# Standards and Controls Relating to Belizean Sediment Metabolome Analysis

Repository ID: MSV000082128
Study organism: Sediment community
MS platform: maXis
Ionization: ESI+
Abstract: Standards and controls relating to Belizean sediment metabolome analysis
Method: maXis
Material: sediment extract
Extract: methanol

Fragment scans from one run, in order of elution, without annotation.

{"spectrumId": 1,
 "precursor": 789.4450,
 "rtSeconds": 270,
 "data": [[789.4454, 999], [278.0917, 74], [560.2182, 71], [242.0653, 62], [346.0881, 56], [590.9767, 56], [770.2690, 56], [311.0083, 53], [169.1074, 52], [677.8454, 52], [304.1622, 50], [642.2715, 50], [697.6750, 50], [640.5519, 49], [184.0731, 47], [546.2163, 47], [135.0917, 45], [143.0975, 45], [172.0742, 45], [261.1317, 45], [198.0905, 44], [386.9901, 44]]}

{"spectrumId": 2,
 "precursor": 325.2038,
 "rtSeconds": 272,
 "data": [[133.0841, 999], [177.1120, 845], [89.0578, 750], [103.0739, 563], [155.0968, 394], [80.0537, 268], [124.0806, 259], [221.1374, 236], [102.0672, 230], [146.0926, 175], [147.1016, 158], [199.1235, 136], [168.1042, 127], [134.0868, 122], [90.0601, 77], [162.1063, 73], [131.0684, 70], [243.1445, 67], [175.0949, 63], [178.1159, 59], [142.0912, 53], [87.0447, 48]]}

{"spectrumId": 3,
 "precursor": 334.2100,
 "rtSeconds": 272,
 "data": [[89.0580, 999], [103.0754, 916], [133.0841, 790], [177.1123, 673], [147.0976, 457], [151.0836, 421], [221.1412, 389], [199.1255, 367], [144.0759, 340], [155.0988, 286], [173.0965, 230], [217.1205, 214], [124.0776, 209], [102.0647, 207], [334.2071, 162], [325.2025, 135], [117.0892, 133], [80.0527, 128], [140.0948, 128], [134.0915, 108], [87.0424, 106], [162.1069, 99]]}

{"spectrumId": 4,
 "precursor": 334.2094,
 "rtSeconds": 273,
 "data": [[133.0832, 999], [103.0734, 904], [89.0576, 885], [177.1102, 739], [188.1033, 720], [155.1016, 488], [199.1258, 334], [221.1369, 303], [151.0796, 283], [131.0683, 216], [124.0789, 208], [325.6954, 208], [334.2105, 197], [219.1201, 173], [327.2034, 169], [191.1242, 161], [166.0899, 153], [173.0984, 153], [287.1387, 153], [102.0664, 150], [210.0666, 150], [86.0639, 145]]}

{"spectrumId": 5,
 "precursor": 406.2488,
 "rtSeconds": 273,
 "data": [[133.0846, 999], [89.0581, 774], [177.1118, 740], [199.1232, 343], [221.1364, 339], [155.0969, 302], [243.1498, 265], [124.0806, 253], [80.0524, 171], [146.0894, 150], [406.2440, 121], [210.1198, 85], [178.1186, 75], [168.1013, 62], [265.1690, 53], [111.0725, 52], [124.1623, 51], [222.1419, 51], [239.1492, 51], [309.1844, 51], [86.0933, 49], [134.0886, 48]]}

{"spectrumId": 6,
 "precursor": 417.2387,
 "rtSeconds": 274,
 "data": [[89.0573, 999], [133.0844, 947], [177.1092, 567], [166.0887, 559], [417.2339, 430], [210.1183, 365], [276.1604, 310], [407.2578, 274], [144.0731, 261], [188.1015, 233], [254.1455, 199], [265.1685, 189], [243.1514, 181], [309.1864, 179], [415.2616, 179], [155.0964, 171], [175.0957, 163], [399.1614, 153], [232.1360, 142], [287.0951, 142], [406.2477, 135], [300.1465, 122]]}

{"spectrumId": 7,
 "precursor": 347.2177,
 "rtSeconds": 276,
 "data": [[133.0852, 999], [177.1100, 850], [103.0733, 668], [89.0598, 601], [146.0935, 504], [163.0712, 446], [177.0873, 440], [207.0993, 419], [199.1245, 398], [102.0668, 380], [155.0983, 322], [147.1018, 225], [80.0519, 194], [124.0803, 188], [134.0911, 179], [221.1335, 176], [269.1414, 152], [164.1225, 125], [208.1008, 118], [118.0837, 115], [192.1367, 106], [164.1028, 100]]}

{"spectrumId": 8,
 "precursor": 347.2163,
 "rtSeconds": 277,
 "data": [[133.0845, 999], [89.0581, 512], [177.1113, 477], [155.0987, 429], [103.0743, 405], [124.0796, 230], [207.0972, 152], [102.0670, 144], [147.0988, 143], [146.0928, 143], [80.0525, 125], [221.1372, 122], [162.1051, 81], [163.0692, 81], [131.0701, 70], [190.1178, 67], [199.1212, 67], [118.0779, 58], [134.0888, 58], [168.1065, 57], [178.1171, 49], [283.1549, 43]]}

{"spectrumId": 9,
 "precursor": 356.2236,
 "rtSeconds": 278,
 "data": [[103.0741, 999], [133.0844, 890], [89.0583, 805], [147.0995, 685], [155.0996, 564], [199.1262, 483], [177.1117, 480], [188.1006, 337], [221.1354, 322], [347.2196, 314], [151.0826, 292], [265.1627, 218], [144.0763, 199], [173.1000, 175], [177.0896, 156], [124.0804, 149], [166.0882, 149], [184.1154, 135], [162.1031, 126], [209.1317, 126], [178.1158, 124], [168.1009, 122]]}

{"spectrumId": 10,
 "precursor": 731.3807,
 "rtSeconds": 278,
 "data": [[731.3836, 999], [729.2138, 24], [387.1846, 22], [648.3188, 22], [261.1270, 21], [725.8834, 21], [642.3129, 21], [483.7270, 20], [691.8816, 20], [548.3249, 20], [549.2478, 20], [436.1298, 19], [650.2317, 19], [308.0780, 18], [382.2743, 18], [729.3741, 18], [518.3953, 17], [95.0482, 17], [110.0364, 17], [547.2003, 17], [156.0872, 16], [201.0846, 16]]}

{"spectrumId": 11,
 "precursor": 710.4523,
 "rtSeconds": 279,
 "data": [[710.4535, 999], [133.0840, 212], [693.4263, 118], [103.0749, 85], [147.1000, 82], [694.4252, 73], [177.1109, 55], [89.0571, 47], [154.0849, 45], [643.3408, 39], [353.1913, 36], [92.0563, 34], [252.1688, 32], [634.8807, 32], [279.1604, 31], [281.1770, 31], [611.3290, 30], [702.3832, 30], [681.3965, 29], [694.3617, 29], [329.1112, 28], [707.6581, 28]]}

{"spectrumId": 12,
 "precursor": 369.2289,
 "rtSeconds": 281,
 "data": [[89.0564, 999], [177.1117, 592], [199.1217, 455], [133.0870, 391], [103.0739, 370], [155.0964, 266], [221.1363, 254], [239.1535, 165], [367.1483, 153], [186.1167, 133], [295.1612, 133], [309.1317, 129], [211.0386, 125], [367.1887, 125], [87.0209, 121], [298.9720, 121], [131.0710, 117], [308.1151, 117], [330.9191, 117], [190.1204, 113], [215.0675, 113], [349.1137, 113]]}

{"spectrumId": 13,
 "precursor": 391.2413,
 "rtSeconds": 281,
 "data": [[133.0838, 999], [103.0737, 724], [177.1090, 649], [124.0788, 642], [89.0581, 536], [155.0981, 336], [199.1229, 196], [389.2099, 196], [168.1081, 189], [191.1286, 182], [146.0891, 175], [80.0519, 161], [191.0905, 141], [146.1130, 134], [221.1452, 130], [344.1641, 127], [327.1957, 124], [315.1480, 120], [117.0873, 117], [199.0944, 117], [327.7079, 113], [254.1398, 110]]}

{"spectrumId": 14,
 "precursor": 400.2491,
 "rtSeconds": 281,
 "data": [[89.0580, 999], [177.1097, 776], [103.0713, 596], [221.1357, 596], [199.1279, 508], [133.0853, 430], [197.1317, 294], [80.0525, 289], [195.1134, 276], [117.0528, 263], [102.0679, 254], [210.1227, 241], [243.1457, 228], [188.1052, 202], [168.1090, 197], [196.0657, 184], [391.2333, 180], [112.0803, 175], [219.1228, 175], [124.0806, 166], [134.0876, 162], [239.1343, 162]]}

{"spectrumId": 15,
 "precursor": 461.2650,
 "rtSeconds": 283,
 "data": [[133.0836, 999], [89.0588, 674], [461.2589, 402], [221.1351, 374], [177.1132, 353], [188.0983, 271], [166.0891, 264], [102.0666, 218], [199.1228, 218], [210.1142, 218], [450.2773, 190], [458.7914, 190], [134.0869, 177], [144.0737, 166], [453.2553, 149], [155.0925, 138], [254.1450, 133], [291.0739, 125], [276.1557, 118], [232.1194, 115], [450.7712, 110], [295.6931, 95]]}

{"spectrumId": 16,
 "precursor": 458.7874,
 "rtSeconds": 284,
 "data": [[133.0843, 999], [177.1110, 939], [199.1234, 911], [89.0596, 598], [188.1000, 590], [221.1384, 578], [102.0662, 465], [166.0900, 465], [210.1168, 417], [243.1485, 413], [103.0373, 361], [87.0388, 305], [265.1643, 293], [232.1275, 253], [111.0704, 249], [451.2819, 221], [254.1375, 205], [458.7852, 193], [144.0721, 189], [222.1388, 177], [280.1767, 177], [450.2819, 177]]}

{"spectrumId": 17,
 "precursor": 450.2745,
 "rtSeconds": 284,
 "data": [[177.1094, 999], [89.0574, 934], [133.0857, 670], [199.1272, 439], [221.1333, 288], [450.2738, 268], [124.0839, 256], [339.1082, 195], [357.1159, 191], [107.0722, 171], [93.0705, 162], [168.1076, 162], [414.2014, 158], [261.1287, 150], [146.0931, 146], [202.0238, 146], [311.0775, 142], [444.7924, 142], [134.0895, 130], [416.1252, 130], [428.2420, 130], [448.0069, 130]]}

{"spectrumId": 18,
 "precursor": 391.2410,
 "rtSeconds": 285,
 "data": [[89.0562, 999], [177.1098, 869], [133.0842, 567], [103.0734, 502], [221.1351, 441], [265.1695, 298], [146.0934, 285], [155.0990, 268], [199.1273, 251], [389.1979, 238], [277.1384, 225], [188.1002, 203], [134.0874, 199], [377.1944, 195], [166.0957, 186], [327.2307, 169], [373.1276, 164], [257.2020, 160], [167.0780, 151], [321.1397, 151], [168.0956, 147], [177.1383, 147]]}

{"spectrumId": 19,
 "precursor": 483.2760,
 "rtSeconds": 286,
 "data": [[89.0581, 999], [133.0836, 870], [483.2781, 670], [199.1230, 632], [254.1383, 500], [221.1388, 431], [210.1136, 401], [155.0969, 397], [232.1293, 348], [480.7933, 329], [177.1120, 318], [166.0867, 295], [144.0779, 280], [244.1542, 178], [465.7977, 163], [197.1236, 155], [472.2928, 155], [479.2132, 155], [253.1009, 151], [296.1937, 151], [117.0908, 140], [180.1230, 140]]}

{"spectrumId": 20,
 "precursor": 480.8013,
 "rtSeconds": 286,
 "data": [[133.0844, 999], [89.0580, 873], [177.1116, 527], [221.1385, 336], [472.2899, 270], [479.2364, 247], [265.1660, 232], [166.0911, 230], [90.0669, 184], [80.0541, 174], [253.1044, 166], [210.1142, 151], [232.1303, 149], [155.0997, 146], [441.2617, 126], [211.1118, 116], [254.1400, 116], [373.1144, 106], [207.1197, 101], [84.0712, 98], [461.2516, 98], [134.0889, 93]]}

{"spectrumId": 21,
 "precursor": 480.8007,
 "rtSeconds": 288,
 "data": [[177.1107, 999], [133.0838, 649], [221.1385, 455], [472.2912, 350], [199.1231, 329], [89.0575, 316], [124.0793, 291], [232.1264, 261], [144.0769, 198], [461.2279, 198], [399.1497, 190], [210.1194, 185], [87.0424, 181], [131.0672, 173], [472.7914, 156], [178.1209, 152], [138.0491, 148], [479.2716, 148], [94.0524, 143], [212.9903, 143], [296.2033, 139], [298.1608, 139]]}

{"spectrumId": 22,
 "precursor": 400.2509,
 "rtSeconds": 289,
 "data": [[89.0587, 999], [177.1093, 924], [133.0861, 733], [103.0743, 471], [207.0645, 421], [173.0960, 386], [199.1238, 369], [146.0906, 269], [221.1359, 241], [228.1492, 241], [184.1183, 230], [147.1047, 205], [102.0664, 195], [230.1408, 177], [239.1398, 177], [400.2540, 177], [217.1207, 174], [371.2203, 166], [276.1624, 163], [87.0410, 156], [209.1362, 156], [385.2076, 152]]}

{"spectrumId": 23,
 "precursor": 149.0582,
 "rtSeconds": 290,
 "data": [[149.0578, 999], [105.0669, 600], [128.0156, 117], [131.0423, 87], [131.9210, 62], [110.0035, 53], [146.0265, 53], [106.0757, 40], [132.0025, 36]]}

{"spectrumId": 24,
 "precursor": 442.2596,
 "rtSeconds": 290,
 "data": [[221.1382, 999], [177.1105, 677], [89.0573, 488], [133.0836, 307], [243.1501, 304], [117.0519, 248], [155.0945, 234], [103.0722, 228], [199.1252, 219], [87.0460, 210], [80.0506, 163], [440.1741, 139], [265.1581, 130], [134.0875, 124], [111.0882, 118], [219.1190, 112], [146.0902, 109], [260.1818, 103], [384.2368, 103], [205.0894, 100], [211.1019, 95], [417.2477, 95]]}

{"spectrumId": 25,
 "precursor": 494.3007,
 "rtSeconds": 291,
 "data": [[133.0845, 999], [177.1114, 969], [89.0580, 765], [221.1369, 428], [199.1232, 374], [155.0978, 329], [243.1483, 245], [265.1640, 239], [178.1169, 181], [124.0797, 125], [102.0659, 116], [494.2963, 104], [80.0526, 75], [353.2263, 75], [134.0899, 70], [472.2979, 68], [87.0413, 62], [327.1999, 62], [117.0869, 59], [491.2418, 51], [449.9486, 50], [107.0692, 49]]}

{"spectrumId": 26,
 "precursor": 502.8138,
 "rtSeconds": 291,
 "data": [[89.0575, 999], [133.0847, 881], [210.1125, 509], [221.1389, 351], [166.0901, 330], [188.1017, 312], [177.1085, 276], [501.2561, 245], [502.8112, 194], [107.0702, 185], [102.0680, 173], [90.0613, 160], [243.1513, 157], [287.1826, 154], [296.7041, 151], [494.3062, 148], [340.2137, 145], [494.8007, 145], [276.1497, 139], [140.1110, 124], [199.0903, 124], [146.0935, 121]]}

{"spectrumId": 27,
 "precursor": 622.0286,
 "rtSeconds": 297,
 "data": [[622.0258, 999], [133.0873, 119], [619.3439, 116], [539.9622, 101], [391.1061, 98], [415.9705, 98], [546.8365, 98], [518.1370, 95], [593.3434, 95], [118.0732, 92], [144.0752, 89], [172.9843, 89], [486.6782, 89], [611.2662, 89], [619.8446, 89], [132.0937, 86], [538.6812, 86], [151.0986, 83], [199.1266, 83], [201.0553, 83], [291.1666, 83], [314.1672, 83]]}

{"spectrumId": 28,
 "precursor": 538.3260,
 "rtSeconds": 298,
 "data": [[133.0846, 999], [89.0590, 770], [177.1114, 693], [221.1377, 511], [199.1239, 277], [155.0983, 251], [265.1627, 229], [243.1513, 225], [538.3267, 213], [102.0677, 117], [87.0402, 70], [80.0525, 67], [287.1749, 62], [310.1984, 59], [516.8065, 59], [327.2048, 58], [168.1045, 55], [283.1725, 47], [164.1012, 44], [240.1512, 41], [237.1391, 40], [265.1114, 40]]}

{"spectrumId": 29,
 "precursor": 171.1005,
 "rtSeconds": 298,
 "data": [[139.0736, 999], [111.0769, 250], [155.1297, 98], [112.0147, 69], [143.1256, 64], [155.0874, 64], [93.0666, 61], [102.0111, 56], [129.0669, 56], [140.0662, 51], [163.0144, 51], [141.0781, 47], [141.9672, 44], [126.8661, 42], [143.0835, 32]]}

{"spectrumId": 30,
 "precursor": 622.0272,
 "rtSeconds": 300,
 "data": [[622.0293, 999], [540.0061, 114], [321.1306, 97], [605.2338, 97], [351.2040, 92], [271.9527, 87], [172.1140, 85], [186.9688, 85], [274.9275, 83], [478.1991, 83], [188.0896, 80], [225.0313, 80], [413.9773, 80], [571.3279, 80], [371.9695, 78], [602.9141, 78], [346.7126, 75], [456.2072, 75], [551.1415, 75], [290.1165, 73], [296.1913, 73], [89.0577, 68]]}

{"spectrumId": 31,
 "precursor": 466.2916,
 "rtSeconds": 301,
 "data": [[133.0852, 999], [177.1114, 603], [89.0576, 434], [210.1168, 381], [147.0972, 332], [103.0740, 321], [221.1316, 304], [265.1659, 293], [199.1229, 286], [195.1069, 226], [166.0883, 222], [239.1349, 201], [243.1575, 201], [144.0747, 187], [287.1546, 180], [353.2125, 180], [309.1964, 169], [151.0897, 166], [232.1283, 162], [217.1228, 141], [102.0729, 138], [233.1461, 134]]}

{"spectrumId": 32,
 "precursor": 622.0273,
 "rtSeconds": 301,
 "data": [[622.0283, 999], [219.1223, 80], [89.0599, 72], [386.1342, 70], [619.1914, 70], [438.1289, 68], [144.0725, 66], [236.0193, 64], [565.2978, 64], [132.0911, 60], [287.1156, 60], [451.8332, 60], [477.9872, 60], [618.9868, 60], [86.0943, 58], [214.0603, 58], [239.1123, 58], [445.1167, 58], [507.1556, 58], [560.6329, 58], [617.9758, 58], [248.9806, 56]]}

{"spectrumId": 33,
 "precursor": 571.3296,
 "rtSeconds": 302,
 "data": [[133.0845, 999], [232.1264, 520], [177.1091, 517], [89.0586, 410], [571.3294, 410], [166.0869, 382], [188.1026, 358], [254.1406, 300], [210.1152, 293], [560.3351, 272], [199.1256, 251], [144.0775, 248], [221.1402, 248], [117.0915, 220], [243.1485, 220], [102.0684, 179], [568.8563, 172], [87.0425, 131], [560.8522, 131], [568.3066, 131], [517.6974, 124], [120.0282, 121]]}

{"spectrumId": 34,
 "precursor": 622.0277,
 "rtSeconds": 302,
 "data": [[622.0276, 999], [539.9980, 132], [133.0829, 99], [588.0815, 81], [594.6824, 72], [415.9602, 64], [473.1452, 64], [463.2677, 62], [607.7472, 62], [416.2617, 61], [449.1613, 61], [137.0572, 59], [601.2703, 59], [79.0196, 55], [558.0419, 55], [89.0567, 53], [86.0961, 51], [186.0068, 51], [429.1214, 51], [454.1147, 51], [153.1027, 50], [256.1803, 50]]}

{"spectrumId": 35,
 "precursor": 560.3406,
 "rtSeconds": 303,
 "data": [[133.0841, 999], [177.1122, 901], [89.0579, 520], [221.1367, 399], [155.0996, 392], [146.0933, 300], [265.1639, 288], [560.3361, 250], [199.1221, 172], [80.0520, 170], [243.1499, 143], [446.6687, 134], [221.1011, 131], [468.2045, 122], [351.1418, 110], [407.0659, 110], [558.5749, 110], [557.2700, 107], [253.1401, 104], [252.1638, 101], [314.1071, 101], [266.9514, 98]]}

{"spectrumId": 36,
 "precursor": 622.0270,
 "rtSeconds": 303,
 "data": [[622.0289, 999], [166.0877, 103], [89.0577, 90], [540.0033, 90], [287.1806, 84], [613.9673, 84], [477.9826, 82], [227.9244, 80], [475.9989, 80], [435.1085, 77], [274.1715, 75], [170.9695, 73], [570.0295, 73], [493.2336, 71], [620.3280, 71], [283.1679, 69], [512.2299, 69], [124.0842, 64], [285.9597, 64], [219.0428, 62], [578.7137, 60], [620.4623, 60]]}

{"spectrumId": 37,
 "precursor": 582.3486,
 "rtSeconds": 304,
 "data": [[133.0846, 999], [221.1369, 668], [177.1130, 664], [199.1231, 625], [89.0578, 356], [265.1638, 265], [243.1497, 178], [102.0657, 173], [87.0448, 150], [568.7890, 125], [309.1898, 112], [441.2764, 105], [193.1006, 100], [80.0536, 89], [316.0215, 84], [477.9154, 82], [487.1825, 82], [111.0715, 78], [406.2527, 78], [191.1300, 75], [307.1714, 75], [392.2491, 71]]}

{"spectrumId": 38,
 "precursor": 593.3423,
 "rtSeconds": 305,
 "data": [[133.0842, 999], [177.1114, 606], [210.1191, 423], [89.0578, 370], [188.1064, 288], [582.3544, 288], [232.1285, 273], [166.0919, 247], [221.1359, 243], [155.0970, 228], [274.1776, 206], [134.0993, 187], [276.1601, 187], [199.1181, 183], [590.8734, 176], [443.6693, 168], [130.0874, 157], [586.8044, 157], [370.2369, 153], [177.1349, 150], [144.0762, 146], [343.1928, 135]]}

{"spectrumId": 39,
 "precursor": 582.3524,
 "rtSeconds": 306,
 "data": [[177.1110, 999], [133.0843, 953], [89.0589, 516], [243.1542, 420], [221.1366, 372], [199.1249, 292], [582.3547, 219], [265.1635, 194], [124.0783, 160], [103.0423, 130], [102.0625, 125], [266.1661, 121], [155.0999, 119], [146.0926, 105], [571.3295, 105], [87.0424, 103], [286.1688, 103], [460.1717, 96], [236.0007, 94], [178.1147, 91], [117.0915, 89], [377.0639, 87]]}

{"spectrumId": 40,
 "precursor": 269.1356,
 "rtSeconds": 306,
 "data": [[269.1341, 999], [196.0762, 115], [105.0340, 103], [259.0471, 100], [228.0374, 97], [263.0331, 94], [195.0870, 73], [166.0252, 68], [246.0635, 59], [169.1063, 56], [198.9877, 56], [207.0682, 53], [251.1469, 53], [167.0832, 50], [177.0893, 50], [241.0375, 50], [235.1309, 47]]}

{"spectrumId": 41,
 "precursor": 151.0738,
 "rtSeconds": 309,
 "data": [[151.0733, 999], [79.0523, 564], [128.0147, 140], [146.0273, 133], [80.0595, 117], [110.0150, 80], [148.0207, 73], [105.0709, 66], [107.0857, 66], [129.0180, 66], [123.0353, 57], [124.0443, 50], [132.0040, 50], [121.0316, 41], [133.0621, 41], [125.0498, 30]]}

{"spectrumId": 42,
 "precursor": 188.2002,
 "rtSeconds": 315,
 "data": [[188.1980, 999], [169.0916, 112], [179.1058, 105], [181.9704, 105], [142.0099, 89], [174.0829, 86], [99.9843, 80], [146.0875, 73], [171.1384, 70], [186.0457, 67], [124.1214, 41]]}

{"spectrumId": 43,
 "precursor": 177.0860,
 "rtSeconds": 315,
 "data": [[177.0877, 999], [131.0891, 113], [145.0504, 107], [166.9839, 107], [150.0174, 85], [135.9988, 66], [167.1078, 66], [114.9864, 63]]}

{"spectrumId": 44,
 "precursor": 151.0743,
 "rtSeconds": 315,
 "data": [[151.0744, 999], [79.0527, 465], [107.0858, 86], [128.0175, 44], [110.0074, 43], [133.0648, 40], [108.0876, 20], [130.0110, 16], [146.0321, 16], [86.9801, 14], [105.0318, 13], [134.0911, 13], [105.0020, 13], [147.0297, 13], [97.9898, 12]]}

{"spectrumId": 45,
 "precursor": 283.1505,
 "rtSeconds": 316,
 "data": [[177.0869, 999], [207.0985, 820], [178.0908, 345], [283.1502, 303], [208.0976, 127], [144.0318, 124], [253.1421, 124], [255.0732, 120], [281.1796, 98], [144.1142, 94], [171.1080, 91], [222.1576, 91], [270.1042, 91], [189.1149, 85], [265.1761, 85], [177.0612, 81], [257.0901, 78], [155.0652, 75], [125.0342, 72], [135.0695, 72], [94.0353, 68], [134.9758, 68]]}

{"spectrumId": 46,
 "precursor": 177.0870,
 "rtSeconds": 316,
 "data": [[177.0872, 999], [123.0805, 81], [167.1062, 78], [149.0753, 69], [91.0525, 45], [150.0724, 43], [103.0496, 28], [103.0641, 28]]}

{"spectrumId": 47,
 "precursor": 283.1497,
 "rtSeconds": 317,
 "data": [[177.0847, 999], [207.0945, 588], [253.1390, 251], [243.0556, 138], [179.0963, 117], [197.1243, 99], [238.0665, 89], [85.9618, 85], [173.1158, 81], [212.0907, 81], [123.1124, 74], [187.0949, 74], [193.0777, 74], [209.0948, 74], [225.0465, 74], [247.1129, 74], [225.1041, 71], [265.1453, 71], [198.8919, 67], [193.0592, 64], [229.1087, 64], [178.0860, 60]]}

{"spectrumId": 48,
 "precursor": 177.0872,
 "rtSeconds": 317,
 "data": [[177.0852, 999], [150.0141, 112], [144.0737, 96], [120.0791, 67], [160.0769, 64], [167.1046, 61], [113.0589, 57], [132.0435, 48]]}

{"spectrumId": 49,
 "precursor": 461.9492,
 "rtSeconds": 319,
 "data": [[133.0845, 999], [177.1099, 843], [89.0577, 590], [221.1372, 490], [155.0982, 426], [102.0663, 359], [124.0771, 264], [146.0941, 173], [243.1496, 117], [353.2332, 111], [151.1054, 109], [90.0512, 103], [343.0721, 103], [186.1157, 97], [201.1588, 95], [270.1965, 95], [385.4538, 95], [388.0930, 95], [245.0862, 83], [414.1429, 83], [250.1238, 81], [80.0537, 75]]}

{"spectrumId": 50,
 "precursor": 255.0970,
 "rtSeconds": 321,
 "data": [[250.0919, 999], [232.0811, 342], [227.0719, 263], [214.0733, 207], [209.0680, 203], [233.0797, 165], [191.1336, 131], [148.0967, 109], [220.2112, 109], [231.0711, 101], [147.9845, 98], [228.0999, 94], [251.0934, 90], [133.0621, 86], [101.0583, 83], [167.0717, 79], [229.0874, 79], [250.1217, 79], [201.0536, 75], [169.0089, 68], [228.0795, 68], [237.0197, 68]]}

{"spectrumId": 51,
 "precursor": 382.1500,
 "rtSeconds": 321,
 "data": [[375.1087, 999], [133.0651, 845], [359.1330, 621], [243.0488, 467], [225.0431, 378], [207.0343, 263], [363.1706, 259], [189.0147, 253], [360.1387, 253], [376.1164, 244], [185.1236, 219], [365.1915, 219], [357.0959, 214], [382.1447, 204], [209.0195, 199], [268.0905, 184], [80.0528, 174], [339.0237, 174], [137.1261, 169], [159.0674, 164], [195.0804, 164], [177.1089, 154]]}

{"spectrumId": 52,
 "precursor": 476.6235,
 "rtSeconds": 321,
 "data": [[133.0851, 999], [177.1110, 729], [155.0966, 403], [124.0810, 394], [221.1372, 351], [89.0580, 337], [102.0680, 260], [80.0530, 215], [199.1212, 212], [111.0726, 204], [146.0934, 151], [219.1113, 112], [265.1685, 110], [131.0687, 101], [186.1175, 85], [360.1318, 83], [117.0930, 77], [474.2362, 75], [222.1362, 72], [134.0910, 68], [206.8005, 68], [257.8089, 68]]}

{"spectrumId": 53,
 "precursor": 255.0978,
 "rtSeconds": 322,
 "data": [[250.0923, 999], [227.0745, 287], [209.0675, 189], [232.0817, 182], [133.0646, 171], [251.0988, 138], [249.0683, 131], [191.0584, 113], [195.0302, 98], [202.0481, 94], [228.0798, 91], [214.0633, 87], [211.0641, 76], [165.0700, 73], [166.0721, 73], [204.1481, 73], [243.0498, 73], [252.0891, 73], [201.0907, 69], [213.0405, 69], [137.0907, 62], [234.0779, 62]]}

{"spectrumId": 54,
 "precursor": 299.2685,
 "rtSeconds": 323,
 "data": [[299.2677, 999], [151.0739, 248], [131.0479, 100], [107.0878, 87], [160.0673, 87], [123.1127, 69], [133.0670, 69], [263.1590, 69], [217.1969, 63], [283.1113, 63], [149.0267, 61], [149.0616, 61], [195.0667, 55], [285.1120, 55], [147.0595, 53], [213.0388, 53], [250.1052, 53], [121.0988, 50], [212.1982, 50], [275.0222, 48], [168.1713, 45], [148.0402, 42]]}

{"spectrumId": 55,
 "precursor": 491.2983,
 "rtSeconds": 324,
 "data": [[133.0858, 999], [221.1363, 659], [155.1001, 512], [89.0579, 432], [177.1108, 395], [80.0528, 349], [199.1208, 322], [102.0659, 316], [146.0935, 316], [265.1649, 248], [115.0721, 135], [382.2056, 132], [124.0808, 126], [159.1135, 126], [285.8461, 113], [443.7466, 107], [131.0855, 98], [239.1544, 98], [305.0993, 98], [473.1294, 98], [178.1005, 95], [191.1423, 95]]}

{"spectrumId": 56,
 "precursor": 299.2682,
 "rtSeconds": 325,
 "data": [[299.2663, 999], [119.0815, 92], [181.0632, 71], [227.1410, 66], [263.2329, 66], [199.0592, 62], [150.0625, 58], [95.0847, 53], [181.0882, 53], [111.0771, 51], [149.1314, 49], [215.0066, 47], [151.0730, 45], [281.1128, 45], [277.0632, 43], [163.0759, 41], [241.1401, 41], [255.0705, 41], [267.0644, 41], [283.1471, 41], [215.0387, 39], [234.1571, 39]]}

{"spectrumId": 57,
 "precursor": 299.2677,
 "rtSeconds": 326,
 "data": [[299.2676, 999], [297.2555, 170], [168.1774, 151], [191.0507, 151], [277.1662, 137], [105.0333, 128], [247.0818, 128], [212.1982, 124], [145.1006, 119], [80.9473, 105], [276.9687, 105], [287.0930, 105], [213.2076, 101], [218.1168, 101], [226.1370, 101], [256.0659, 101], [297.1620, 101], [159.1183, 96], [101.0495, 92], [163.0023, 87], [166.1263, 87], [243.1158, 82]]}

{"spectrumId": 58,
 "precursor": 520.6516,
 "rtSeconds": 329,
 "data": [[133.0839, 999], [124.0796, 829], [89.0567, 650], [177.1107, 581], [199.1239, 569], [102.0663, 478], [221.1409, 430], [155.0979, 311], [146.0917, 214], [80.0526, 207], [459.2899, 207], [243.1633, 192], [87.0427, 189], [135.0984, 182], [111.0772, 170], [186.1224, 151], [183.1061, 141], [518.6149, 132], [190.1123, 129], [222.1389, 129], [519.0134, 119], [137.0638, 113]]}

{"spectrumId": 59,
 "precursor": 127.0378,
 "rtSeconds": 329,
 "data": [[127.0370, 999], [84.9426, 102], [110.0106, 78], [84.9579, 63], [100.0232, 51], [108.9051, 51]]}

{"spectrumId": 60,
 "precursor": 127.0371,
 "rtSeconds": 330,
 "data": [[127.0405, 999], [84.9585, 215], [105.0011, 77], [109.0641, 61]]}
